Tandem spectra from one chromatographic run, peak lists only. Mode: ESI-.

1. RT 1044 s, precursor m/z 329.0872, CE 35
209.054=100
239.163=12
311.095=4

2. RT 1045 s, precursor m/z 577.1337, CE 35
287.161=8
288.059=6
289.147=20
290.212=17
299.105=5
300.111=5
407.168=21
408.114=50
425.067=42
426.067=100
450.973=14
452.092=45
534.102=4
560.066=23

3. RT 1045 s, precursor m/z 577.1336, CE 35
245.082=3
273.092=2
287.111=7
289.093=23
299.076=6
407.128=51
424.993=100
451.070=29
559.168=10

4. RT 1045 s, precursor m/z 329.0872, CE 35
209.037=100
239.059=11
311.119=4

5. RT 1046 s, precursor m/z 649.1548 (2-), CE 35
435.135=53
488.079=10
564.012=65
573.077=56
574.986=26
576.228=6
597.227=13
613.123=13
700.921=13
723.047=33
862.917=100
885.000=15
1010.929=26
1172.943=33

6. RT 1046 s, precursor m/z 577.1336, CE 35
245.175=4
287.051=7
288.190=7
289.115=20
290.151=19
299.083=5
300.117=6
407.110=23
408.094=57
425.091=38
426.065=100
451.363=18
452.175=43
560.028=22

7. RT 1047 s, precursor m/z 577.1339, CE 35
245.114=3
273.153=2
287.214=7
289.100=21
299.133=5
407.142=50
424.985=100
451.085=29
559.037=11

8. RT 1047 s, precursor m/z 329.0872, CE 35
209.087=100
239.064=13
311.061=4

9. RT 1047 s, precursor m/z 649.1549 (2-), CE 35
287.054=6
435.198=53
488.085=9
564.061=59
573.084=58
574.989=23
597.205=13
613.040=9
701.007=9
722.977=28
862.907=100
885.050=11
1010.977=31
1172.878=33

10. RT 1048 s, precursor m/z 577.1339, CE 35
245.190=4
287.108=8
288.175=9
289.143=22
290.137=21
299.064=8
300.119=8
407.110=26
408.117=61
425.247=69
426.073=100
451.000=18
452.170=57
560.043=27

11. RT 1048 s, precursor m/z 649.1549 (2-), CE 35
435.138=69
564.207=86
573.068=71
573.746=16
575.024=26
597.091=15
723.041=36
862.414=14
863.017=100
864.019=22
884.906=15
1010.999=34
1172.913=32
1173.946=13

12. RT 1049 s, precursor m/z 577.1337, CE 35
245.196=3
287.172=7
289.147=22
299.084=6
407.131=49
425.023=100
451.080=28
559.027=11

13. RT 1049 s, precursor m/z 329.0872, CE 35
209.086=100
239.026=13
311.039=4

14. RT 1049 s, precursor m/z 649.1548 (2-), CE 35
435.097=57
488.200=8
564.083=61
571.114=6
573.051=58
575.119=23
597.036=14
613.073=7
700.945=12
722.957=32
862.884=100
885.065=13
1010.925=29
1172.958=33

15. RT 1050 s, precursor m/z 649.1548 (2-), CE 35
435.104=60
564.227=86
573.005=54
573.675=14
575.039=27
576.220=12
597.054=14
701.018=12
722.967=32
862.944=100
864.054=15
1011.031=29
1172.957=30
1174.068=13

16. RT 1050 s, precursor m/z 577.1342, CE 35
245.185=3
287.172=8
289.125=22
299.189=6
407.155=48
425.051=100
451.047=31
559.102=11

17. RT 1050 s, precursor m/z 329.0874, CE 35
209.022=100
239.054=12
311.084=4

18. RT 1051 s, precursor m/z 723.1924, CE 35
287.144=5
299.164=5
435.148=20
553.086=40
559.128=2
571.026=100
577.134=2
597.077=44
705.054=3

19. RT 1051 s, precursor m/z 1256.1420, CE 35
964.813=3
1219.877=2
1237.781=100

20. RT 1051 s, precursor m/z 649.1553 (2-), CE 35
287.039=9
435.135=58
488.108=9
564.058=63
573.036=65
575.016=26
597.160=12
613.190=8
700.999=8
723.028=37
862.885=100
885.107=12
1010.955=29
1172.899=34

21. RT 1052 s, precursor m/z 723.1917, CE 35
287.137=5
299.206=3
425.109=2
435.207=18
553.107=36
571.051=100
577.090=3
597.092=41
705.180=3

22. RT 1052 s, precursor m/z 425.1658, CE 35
247.001=2
310.941=2
378.922=100

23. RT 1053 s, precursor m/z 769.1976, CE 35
290.216=27
379.081=69
425.305=71
454.977=57
471.170=46
475.112=27
483.005=22
603.032=44
607.474=27
617.194=86
625.732=46
743.599=47
750.945=100

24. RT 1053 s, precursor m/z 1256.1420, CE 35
964.860=3
1219.958=2
1237.768=100

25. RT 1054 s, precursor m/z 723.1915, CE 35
287.093=6
289.202=2
299.115=4
425.098=2
435.219=18
553.109=39
571.033=100
577.120=2
597.086=39
705.097=4

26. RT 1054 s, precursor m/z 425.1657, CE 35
247.101=2
310.921=2
378.941=100

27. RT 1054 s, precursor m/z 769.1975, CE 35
401.111=46
407.004=46
417.049=36
455.340=36
545.151=52
604.875=32
643.089=36
684.830=39
704.930=63
708.928=37
725.021=59
726.639=61
739.456=56
750.788=100

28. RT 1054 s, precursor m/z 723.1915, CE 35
287.053=10
289.167=4
299.098=9
435.094=35
436.142=7
553.124=31
554.118=10
571.049=61
572.100=17
577.070=6
597.085=100
598.088=33
704.998=10
706.164=4

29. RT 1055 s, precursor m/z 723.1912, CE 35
287.088=5
299.148=4
425.139=2
435.155=19
553.143=40
559.062=2
571.085=100
577.097=2
597.055=43
705.094=4

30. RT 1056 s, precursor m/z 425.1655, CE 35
311.155=3
378.952=100

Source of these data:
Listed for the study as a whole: Jatropha curcas, blank sample
Mass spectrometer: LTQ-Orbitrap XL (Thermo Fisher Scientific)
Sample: organism: Jatropha curcas; dev stage: stage 1 (female flower-buds); isolate: KDRI2022_SE15_JC0001; tissue: fruit
Project: Comparison of fruit metabolites among developmental stages of Jatropha curcas
